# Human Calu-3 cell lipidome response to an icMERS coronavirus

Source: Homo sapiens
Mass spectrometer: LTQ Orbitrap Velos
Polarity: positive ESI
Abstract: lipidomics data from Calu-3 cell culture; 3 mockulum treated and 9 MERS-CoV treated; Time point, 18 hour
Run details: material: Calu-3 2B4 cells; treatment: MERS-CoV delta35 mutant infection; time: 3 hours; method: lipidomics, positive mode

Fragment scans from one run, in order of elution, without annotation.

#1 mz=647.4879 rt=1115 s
peak_mz = [94.0257, 151.0961, 190.1189, 194.1148, 206.1142, 220.1303, 233.1378, 234.1452, 248.1621, 250.1413, 262.1764, 280.1512, 318.2398, 320.2558, 334.2346, 350.2292, 647.4962];
relInt = [3, 5, 3, 30, 5, 100, 16, 7, 8, 19, 4, 20, 15, 13, 3, 22, 53];

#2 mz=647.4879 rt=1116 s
peak_mz = [194.0583, 220.0983, 233.1206, 250.1094, 280.2048, 318.2660, 319.3921, 320.3038, 334.2258, 350.2902, 352.4194, 379.3598, 391.2137, 420.4077, 476.4551, 547.5605, 629.5203, 630.5162];
relInt = [13, 23, 26, 16, 10, 30, 5, 41, 4, 100, 5, 8, 4, 4, 13, 16, 8, 8];

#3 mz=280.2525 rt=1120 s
peak_mz = [163.1127, 164.1270, 165.1134, 178.1196, 243.2416, 244.2156, 245.2273, 262.2390, 263.2386];
relInt = [3, 4, 3, 4, 4, 12, 37, 32, 100];

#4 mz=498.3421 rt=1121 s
peak_mz = [104.0239, 183.9850, 184.9689, 185.9672, 478.3426, 479.4113, 480.3689];
relInt = [6, 20, 9, 7, 4, 17, 100];

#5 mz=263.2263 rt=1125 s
peak_mz = [121.0681, 122.1054, 135.0176, 136.0654, 137.1367, 149.0924, 150.0689, 151.1150, 161.1120, 162.1686, 163.0596, 164.1345, 165.1158, 174.0964, 189.1033, 243.2206, 244.2010, 245.2240];
relInt = [6, 6, 12, 10, 7, 14, 17, 7, 10, 7, 14, 11, 9, 7, 7, 8, 56, 100];

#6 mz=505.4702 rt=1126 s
peak_mz = [110.8695, 166.1888, 222.1205, 291.1747, 321.1002, 364.2933, 414.2630, 446.2734, 447.2697];
relInt = [17, 14, 15, 15, 17, 25, 16, 100, 18];

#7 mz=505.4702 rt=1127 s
peak_mz = [182.1298, 243.2670, 261.2625, 278.2511, 364.3622, 391.7763, 424.4800, 445.4061, 446.3985, 447.3802, 487.3901, 488.4203];
relInt = [3, 14, 23, 100, 13, 8, 3, 5, 35, 5, 24, 25];

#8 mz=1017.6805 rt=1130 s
peak_mz = [478.3637, 496.4112, 504.4221, 510.4891, 522.3995, 536.4316, 625.4933, 679.4101];
relInt = [17, 97, 11, 8, 100, 5, 42, 6];

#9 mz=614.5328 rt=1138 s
peak_mz = [140.0596, 460.5031, 475.4866, 501.5689, 502.4897];
relInt = [4, 13, 32, 10, 100];

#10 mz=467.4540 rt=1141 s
peak_mz = [228.1972, 239.0412, 240.1934, 325.2081, 378.7105, 393.3349, 405.3842, 407.3054, 409.4423, 411.2422, 421.4551, 431.4944, 432.4409, 449.3872, 450.4201, 451.3865, 458.6949, 459.3931];
relInt = [62, 15, 100, 3, 5, 8, 4, 13, 5, 5, 7, 10, 7, 76, 15, 13, 14, 5];

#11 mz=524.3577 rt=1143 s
peak_mz = [184.0731, 185.0768, 186.0775, 506.3497, 524.3653];
relInt = [100, 24, 16, 3, 4];

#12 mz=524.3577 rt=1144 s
peak_mz = [183.9865, 184.9870, 185.9806, 506.4009];
relInt = [96, 37, 24, 100];

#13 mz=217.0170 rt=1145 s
peak_mz = [109.0775, 115.0473, 119.0530, 121.0244, 132.9924, 135.0600, 147.0906, 155.0749, 157.0268, 158.0403, 159.0749, 161.0940, 173.1358, 174.2058, 175.0790, 175.9608, 189.1924, 199.1075];
relInt = [14, 14, 23, 27, 34, 30, 39, 58, 100, 17, 19, 53, 46, 10, 54, 26, 27, 82];

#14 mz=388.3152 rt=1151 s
peak_mz = [111.9217, 114.9629, 119.9775, 129.9329, 133.0865, 154.1181, 166.7955, 198.0898, 207.0459, 240.9908, 270.1214, 300.2289, 385.0778, 388.3185];
relInt = [24, 3, 4, 6, 7, 4, 5, 4, 5, 4, 4, 16, 4, 100];

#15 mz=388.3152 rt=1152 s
peak_mz = [184.0139, 235.2033, 255.1991, 262.1860, 267.1548, 283.2741, 314.2626, 317.2672, 325.3067, 328.3160, 332.3800, 342.3852, 347.3082, 352.3250, 353.3849, 370.3386, 371.2875, 379.2991];
relInt = [5, 10, 3, 4, 4, 5, 6, 4, 6, 18, 7, 7, 7, 4, 7, 37, 100, 7];

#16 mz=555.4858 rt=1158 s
peak_mz = [196.2011, 243.2461, 261.1797, 278.2324, 327.2502, 328.2633, 437.3210, 471.2414, 495.4750, 497.3668, 498.3837, 519.3698, 537.5067, 538.4894, 547.0711, 555.4939];
relInt = [4, 15, 27, 82, 16, 3, 3, 3, 6, 100, 13, 5, 21, 16, 9, 29];

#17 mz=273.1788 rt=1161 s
peak_mz = [123.1308, 135.0442, 147.1431, 161.0655, 175.1631, 177.1834, 184.0958, 187.1780, 199.1356, 203.2463, 213.1711, 217.1126, 229.2335, 231.2685, 241.1411, 245.2717, 255.2245, 256.2554];
relInt = [9, 11, 12, 12, 15, 11, 9, 8, 8, 7, 9, 41, 10, 33, 10, 32, 100, 13];

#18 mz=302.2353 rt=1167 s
peak_mz = [201.2176, 218.1613, 267.2453, 284.1816, 285.1995];
relInt = [6, 6, 24, 19, 100];

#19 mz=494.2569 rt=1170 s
peak_mz = [104.1067, 106.1120, 170.1955, 184.0731, 224.9680, 266.0005, 267.1628, 283.8241, 285.1756, 312.9772, 337.4090, 339.2910, 359.2029, 435.1709, 459.3356, 459.3868];
relInt = [100, 4, 4, 31, 4, 10, 7, 4, 6, 4, 4, 5, 5, 8, 5, 4];

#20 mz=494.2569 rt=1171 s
peak_mz = [104.0168, 217.0357, 267.1486, 300.1985, 339.3080, 350.2563, 409.1300, 433.4505, 434.3502, 435.2094, 436.3552, 452.2787, 458.4089, 459.4089, 475.6606, 476.3651, 477.3474, 482.3588];
relInt = [21, 18, 7, 23, 6, 8, 7, 12, 24, 17, 8, 6, 8, 12, 23, 90, 100, 7];

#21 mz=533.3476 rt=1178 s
peak_mz = [278.2294, 279.2874, 280.3473, 392.3710, 407.3689, 413.3118, 441.2942, 445.3128, 472.4832, 473.4365, 474.4290, 475.3326, 477.2682, 487.2882, 515.4030, 516.3191, 524.3555, 525.1701];
relInt = [18, 21, 14, 21, 28, 11, 12, 10, 14, 11, 17, 20, 42, 21, 100, 39, 10, 23];

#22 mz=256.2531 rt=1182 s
peak_mz = [164.1292, 219.2669, 220.2202, 221.2041, 237.2982, 238.2099, 239.2191];
relInt = [3, 3, 56, 10, 5, 100, 21];

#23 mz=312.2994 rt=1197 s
peak_mz = [151.1203, 152.0619, 166.1466, 186.0412, 192.1338, 200.0427, 238.0967, 252.2586, 254.1729, 256.1759, 267.3239, 268.3282, 270.2094, 276.2419, 277.3424, 284.3377, 294.2560, 295.1906];
relInt = [10, 8, 6, 9, 7, 6, 6, 10, 5, 5, 6, 9, 14, 16, 10, 100, 76, 28];

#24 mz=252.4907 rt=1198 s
peak_mz = [95.1022, 138.1175, 151.0819, 193.1389, 195.0134, 196.1134, 211.0757, 217.2494, 234.1610, 235.1782, 236.1382];
relInt = [4, 4, 4, 8, 6, 5, 11, 35, 10, 100, 5];

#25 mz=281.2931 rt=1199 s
peak_mz = [220.9596, 245.2074, 246.2516, 263.1928, 264.2314, 271.8393];
relInt = [3, 5, 38, 30, 100, 4];

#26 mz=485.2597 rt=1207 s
peak_mz = [91.0538, 133.1009, 146.9815, 339.2886, 485.2613];
relInt = [4, 100, 11, 7, 83];

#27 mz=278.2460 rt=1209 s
peak_mz = [97.8638, 109.1251, 115.0235, 123.1163, 135.1165, 163.1476, 243.2096, 251.9409, 261.2207, 262.9956];
relInt = [7, 6, 9, 14, 12, 13, 33, 7, 100, 8];

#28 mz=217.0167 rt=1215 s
peak_mz = [95.0983, 111.0406, 121.1241, 129.0848, 133.0158, 135.0751, 147.0323, 155.0682, 157.0317, 161.1297, 172.1992, 173.0504, 174.0543, 175.0924, 175.9797, 189.1042, 198.2416, 199.1367];
relInt = [9, 5, 5, 23, 13, 11, 24, 83, 91, 24, 5, 52, 15, 14, 12, 24, 8, 100];

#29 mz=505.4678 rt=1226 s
peak_mz = [111.8447, 128.9530, 142.9462, 180.8111, 184.0728, 198.9733, 264.2260, 323.1958, 421.3382, 446.2703, 448.1384, 462.2575, 464.4091, 488.3140];
relInt = [12, 42, 12, 16, 100, 28, 17, 12, 12, 42, 14, 33, 13, 16];

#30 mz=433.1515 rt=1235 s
peak_mz = [215.0860, 222.9931, 244.9272, 271.1715, 279.0726, 320.9989, 335.1582, 377.0610, 415.3004, 416.3345];
relInt = [10, 8, 9, 11, 29, 30, 74, 100, 3, 6];

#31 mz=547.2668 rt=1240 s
peak_mz = [221.0987, 292.2050, 306.2662, 353.2991, 447.4743, 459.3382, 487.3953, 488.5151, 489.2908, 490.2840, 491.2791, 501.4989, 502.9581, 504.4718, 509.0541, 528.5266, 529.4952, 530.4930];
relInt = [21, 10, 6, 6, 7, 17, 16, 10, 18, 21, 64, 6, 6, 6, 8, 20, 100, 44];

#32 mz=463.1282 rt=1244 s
peak_mz = [192.9076, 197.0529, 210.0961, 255.2210, 297.1949, 305.1868, 318.3334, 389.4149, 403.3495, 405.2750, 407.2130, 417.4998, 418.4036, 419.4474, 427.3373, 444.4710, 445.3761, 446.2181];
relInt = [16, 5, 5, 11, 12, 10, 5, 8, 26, 11, 14, 6, 7, 13, 7, 21, 100, 46];

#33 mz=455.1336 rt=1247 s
peak_mz = [213.1369, 223.0198, 255.1624, 297.2347, 325.2447, 337.3327, 355.3783, 370.1348, 375.2652, 395.3455, 397.2197, 398.2879, 409.4921, 419.3896, 436.4512, 437.3109, 438.3317, 446.8704];
relInt = [18, 8, 7, 8, 8, 8, 7, 10, 21, 17, 21, 7, 8, 10, 19, 100, 17, 87];

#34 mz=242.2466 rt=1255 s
peak_mz = [67.0226, 74.0249, 82.9261, 85.0549, 87.9687, 97.0249, 100.0721, 102.0851, 109.0940, 111.1030, 116.0290, 144.1587, 158.1623, 172.2077, 186.2254, 200.1029, 224.1779, 225.1758];
relInt = [8, 15, 8, 9, 66, 13, 8, 52, 9, 9, 100, 13, 15, 24, 34, 35, 24, 15];

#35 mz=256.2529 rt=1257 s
peak_mz = [138.1250, 143.0420, 150.0852, 164.1171, 171.1877, 185.1436, 219.2168, 220.1932, 221.1827, 238.2206, 239.2039];
relInt = [3, 3, 3, 4, 3, 4, 8, 33, 51, 61, 100];

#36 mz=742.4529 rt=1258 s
peak_mz = [482.4612, 502.4638, 504.4536, 627.6444, 639.2469, 644.7260, 657.2384, 661.2883, 676.9001, 682.8514, 683.5348, 684.3258, 685.3917, 699.4509, 706.4666, 707.5634, 724.4163, 725.3574];
relInt = [22, 38, 30, 24, 23, 22, 90, 23, 23, 69, 40, 24, 25, 20, 35, 24, 58, 100];

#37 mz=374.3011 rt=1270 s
peak_mz = [244.0414, 245.0539, 246.1154, 285.3565, 312.3026, 314.2112, 318.2667, 319.1459, 356.2950, 357.1984, 358.0695, 358.8750];
relInt = [4, 84, 6, 4, 7, 5, 5, 7, 19, 20, 100, 4];

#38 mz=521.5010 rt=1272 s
peak_mz = [242.1671, 245.2056, 263.1693, 280.2105, 503.4299];
relInt = [16, 6, 12, 100, 7];

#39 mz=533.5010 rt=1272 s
peak_mz = [104.1067, 105.1097, 109.1013, 128.9536, 131.9387, 237.0988, 286.8218, 289.9030, 346.8127, 473.2567, 474.2667, 508.1254];
relInt = [44, 7, 5, 11, 5, 5, 4, 4, 5, 11, 100, 5];

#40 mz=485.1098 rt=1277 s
peak_mz = [104.0228, 105.0001, 133.0140, 243.1432, 244.2299, 261.2234, 278.2234, 302.2435, 303.2401, 344.1902, 345.2438, 400.2668, 423.2631, 424.3981, 425.3379, 466.4143, 467.3136, 468.3151];
relInt = [90, 45, 17, 33, 18, 26, 54, 21, 32, 19, 27, 19, 17, 23, 27, 45, 100, 34];

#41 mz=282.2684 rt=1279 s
peak_mz = [222.1907, 246.1969, 247.1850, 263.2945, 264.2014, 265.1724];
relInt = [4, 43, 6, 4, 100, 13];

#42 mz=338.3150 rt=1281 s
peak_mz = [212.0776, 224.1461, 226.0690, 230.9227, 240.0460, 242.1292, 250.1609, 254.1500, 266.1070, 268.1541, 282.2112, 296.1395, 302.3636, 303.2833, 310.2178, 320.3326, 321.3643, 338.3183];
relInt = [32, 13, 49, 9, 34, 40, 12, 10, 10, 18, 28, 39, 12, 15, 13, 100, 48, 11];

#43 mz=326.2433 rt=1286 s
peak_mz = [298.3100, 308.2925, 326.2452];
relInt = [22, 1, 100];

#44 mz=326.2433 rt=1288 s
peak_mz = [266.1082, 267.2411, 284.1983, 290.3083, 291.3431, 298.3219, 307.3203, 308.2814, 309.2970];
relInt = [4, 3, 3, 5, 9, 100, 10, 45, 19];

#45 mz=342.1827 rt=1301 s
peak_mz = [230.1194, 243.1840, 244.1275, 246.0319, 261.2916, 278.2409, 282.2595, 284.1927, 285.1832, 286.1633, 299.2253, 300.1428, 313.3470, 314.3088, 324.3445, 325.2877, 340.4224, 342.1825];
relInt = [11, 18, 15, 18, 14, 45, 14, 7, 13, 12, 13, 13, 9, 7, 86, 19, 8, 100];

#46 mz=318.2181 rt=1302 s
peak_mz = [97.0583, 112.9607, 174.1403, 187.1812, 203.1949, 221.1812, 248.2691, 257.0973, 258.2968, 262.1916, 271.1638, 274.2616, 275.2325, 282.2984, 283.1961, 286.1946, 300.2536, 301.2051];
relInt = [6, 11, 5, 7, 6, 6, 5, 12, 6, 10, 9, 5, 7, 24, 6, 18, 100, 81];

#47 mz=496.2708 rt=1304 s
peak_mz = [104.0906, 184.0197, 216.9416, 302.2238, 435.1481, 436.2849, 438.5247, 440.2513, 477.4938, 478.3547, 479.4219, 487.8963];
relInt = [3, 32, 38, 43, 4, 7, 4, 6, 4, 100, 19, 5];

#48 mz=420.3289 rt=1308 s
peak_mz = [171.1455, 266.3015, 403.2833];
relInt = [60, 41, 100];

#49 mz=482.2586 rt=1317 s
peak_mz = [104.1066, 167.9795, 184.0729, 421.2079, 482.2604];
relInt = [100, 27, 14, 68, 76];

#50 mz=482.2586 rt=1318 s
peak_mz = [104.0459, 167.8840, 400.2918, 421.2466, 422.2823, 463.4201, 464.3924, 465.3792];
relInt = [23, 11, 4, 100, 11, 5, 10, 16];

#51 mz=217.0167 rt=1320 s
peak_mz = [57.0655, 85.0926, 105.0483, 111.0551, 116.9523, 118.9997, 129.0572, 132.9845, 147.0482, 154.9594, 157.0210, 158.0644, 161.0743, 173.0963, 175.0865, 176.0435, 189.1606, 199.1241];
relInt = [10, 7, 16, 5, 5, 33, 6, 100, 98, 21, 39, 5, 67, 33, 32, 6, 12, 40];

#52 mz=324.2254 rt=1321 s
peak_mz = [97.0881, 198.1736, 212.1796, 226.2390, 240.2845, 247.2398, 254.3026, 264.2757, 265.1111, 266.0271, 268.2954, 278.2854, 279.3102, 282.2600, 288.3149, 296.2517, 306.3460, 307.1923];
relInt = [12, 19, 21, 19, 15, 10, 20, 15, 25, 11, 27, 18, 14, 50, 13, 10, 100, 49];

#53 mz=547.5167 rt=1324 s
peak_mz = [245.2188, 263.2204, 268.2469, 280.2554, 530.5162];
relInt = [8, 12, 36, 100, 3];

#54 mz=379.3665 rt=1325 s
peak_mz = [95.0855, 109.1006, 128.9537, 137.1324, 170.9522, 257.8267, 278.0197, 281.2964, 287.2363, 318.2102, 319.1426, 319.2128, 323.1021, 325.0918, 336.2204, 337.2241, 360.8909, 361.3074];
relInt = [4, 7, 6, 4, 4, 3, 3, 3, 10, 15, 4, 100, 4, 3, 4, 21, 3, 16];

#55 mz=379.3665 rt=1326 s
peak_mz = [191.1960, 195.2031, 251.2119, 281.2320, 287.3037, 291.2873, 305.1797, 307.2987, 318.3086, 319.2607, 320.1849, 321.2122, 323.1368, 333.3327, 343.3123, 347.3472, 361.3059, 362.3250];
relInt = [4, 4, 7, 6, 18, 6, 8, 10, 5, 45, 5, 9, 10, 4, 12, 4, 100, 13];

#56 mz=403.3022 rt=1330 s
peak_mz = [171.0503, 271.0927, 283.2915, 284.2352, 318.2189, 329.1542, 342.1641, 343.1620, 344.2570, 345.2748, 347.1552, 357.3749, 360.6605, 361.2826, 367.3159, 385.2409, 386.2588, 403.3014];
relInt = [100, 9, 43, 23, 13, 21, 11, 65, 15, 14, 18, 7, 7, 9, 11, 98, 21, 73];

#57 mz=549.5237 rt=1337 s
peak_mz = [245.2044, 246.2153, 263.1833, 264.1510, 265.2576, 268.2044, 269.1894, 270.2278, 280.1977, 281.2024, 282.1998, 444.3629, 462.3940, 463.9962, 486.2360, 489.3536, 531.3813, 532.4012];
relInt = [4, 9, 7, 15, 5, 21, 36, 18, 51, 100, 57, 3, 3, 4, 3, 6, 13, 6];

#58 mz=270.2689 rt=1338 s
peak_mz = [233.2268, 234.1952, 235.2055, 252.2105, 253.2316];
relInt = [6, 13, 50, 22, 100];

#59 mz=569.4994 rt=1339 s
peak_mz = [254.7696, 302.2166, 453.4481, 465.3329, 469.4225, 483.4065, 484.5186, 485.3250, 488.4272, 509.4382, 510.3588, 511.3114, 513.2437, 524.6848, 527.3485, 551.4536, 552.5186, 553.5061];
relInt = [8, 19, 10, 53, 9, 100, 22, 11, 10, 29, 18, 14, 8, 11, 10, 76, 48, 24];

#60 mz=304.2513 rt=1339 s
peak_mz = [134.8341, 201.1274, 202.1306, 217.9182, 287.2361, 304.2508];
relInt = [2, 7, 8, 2, 4, 100];

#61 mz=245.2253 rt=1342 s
peak_mz = [95.0442, 109.0107, 118.9875, 121.0249, 123.0848, 132.9981, 135.0059, 137.1203, 147.0420, 149.0712, 151.0548, 161.0538, 163.0862, 175.0817, 177.1538, 189.1136, 203.0974, 217.1350];
relInt = [9, 12, 17, 33, 14, 45, 30, 8, 67, 45, 9, 94, 63, 100, 9, 71, 28, 34];

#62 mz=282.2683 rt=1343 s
peak_mz = [185.1143, 222.1960, 245.1718, 246.1864, 247.1811, 263.1754, 264.1845, 265.1753];
relInt = [4, 7, 4, 45, 30, 5, 100, 75];

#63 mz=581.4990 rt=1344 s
peak_mz = [302.1825, 303.1956, 440.7654, 449.4308, 493.5322, 496.3741, 497.1897, 500.1801, 505.1678, 521.4091, 523.3558, 524.3798, 535.5018, 537.4234, 546.4178, 563.5013, 564.4653, 565.3506];
relInt = [29, 13, 14, 14, 12, 17, 17, 25, 14, 41, 14, 20, 12, 14, 12, 100, 48, 18];

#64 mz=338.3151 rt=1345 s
peak_mz = [167.9956, 226.0685, 235.1655, 237.1812, 240.0662, 242.0264, 254.1984, 267.1891, 268.3386, 278.2978, 282.2796, 292.3059, 296.2502, 303.3637, 306.2980, 310.3482, 320.2982, 321.3244];
relInt = [7, 11, 16, 8, 10, 9, 14, 7, 14, 26, 28, 7, 30, 21, 7, 8, 100, 75];

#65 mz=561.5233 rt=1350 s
peak_mz = [246.2931, 247.1482, 263.2880, 264.2430, 265.2504, 280.2690, 281.2445, 282.2959, 427.3286, 428.3327, 443.3275, 461.3399, 501.3211, 503.5752, 526.4332, 543.4690, 544.5317, 545.5219];
relInt = [7, 6, 5, 11, 8, 43, 100, 54, 20, 7, 7, 14, 7, 5, 10, 24, 35, 4];

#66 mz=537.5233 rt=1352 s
peak_mz = [252.1751, 268.1925, 269.1983, 270.2014, 519.5588, 520.2455];
relInt = [3, 53, 100, 59, 7, 5];

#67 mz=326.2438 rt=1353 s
peak_mz = [97.0865, 109.0915, 123.1114, 179.1249, 183.1838, 186.1103, 212.2238, 266.1688, 267.2359, 270.3117, 280.2605, 281.2461, 284.3215, 291.2755, 298.3041, 307.3488, 308.3027, 309.2465];
relInt = [4, 5, 6, 5, 5, 4, 5, 13, 18, 5, 8, 5, 8, 16, 100, 21, 86, 34];

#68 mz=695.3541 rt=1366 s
peak_mz = [579.7296, 593.6182, 610.4997, 617.3278, 635.6041, 637.4823, 638.4437, 639.3690, 656.7440, 657.6874, 676.4089, 677.5380, 678.6966, 687.2852];
relInt = [5, 3, 100, 3, 9, 12, 4, 5, 8, 6, 4, 21, 5, 4];

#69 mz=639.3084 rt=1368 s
peak_mz = [526.2748, 527.2848, 581.5989, 582.4246, 583.2635, 583.9450];
relInt = [3, 3, 12, 77, 100, 3];

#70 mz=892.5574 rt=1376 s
peak_mz = [256.2631, 393.0857, 525.1787, 581.2423, 637.3049];
relInt = [14, 5, 21, 100, 31];

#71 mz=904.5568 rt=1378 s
peak_mz = [268.2630, 393.0862, 525.1790, 581.2420, 637.3044];
relInt = [3, 6, 21, 100, 32];

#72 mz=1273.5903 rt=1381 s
peak_mz = [147.1169, 270.9861, 337.0231, 358.6605, 393.0862, 434.3658, 462.1957, 469.1153, 525.1789, 581.2418, 617.3303, 637.3040, 706.0237, 720.4579, 866.1930, 1090.0192, 1265.8779];
relInt = [3, 3, 28, 4, 34, 3, 3, 16, 59, 100, 3, 7, 3, 4, 4, 4, 3];

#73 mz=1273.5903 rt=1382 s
peak_mz = [525.2179, 581.2949, 637.3358];
relInt = [15, 40, 100];

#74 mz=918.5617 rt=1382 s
peak_mz = [393.0861, 394.0899, 525.1785, 526.1821, 527.1848, 581.2419, 582.2448, 583.2474, 637.3041, 638.3078, 639.3106];
relInt = [6, 5, 13, 22, 14, 40, 100, 81, 8, 31, 33];
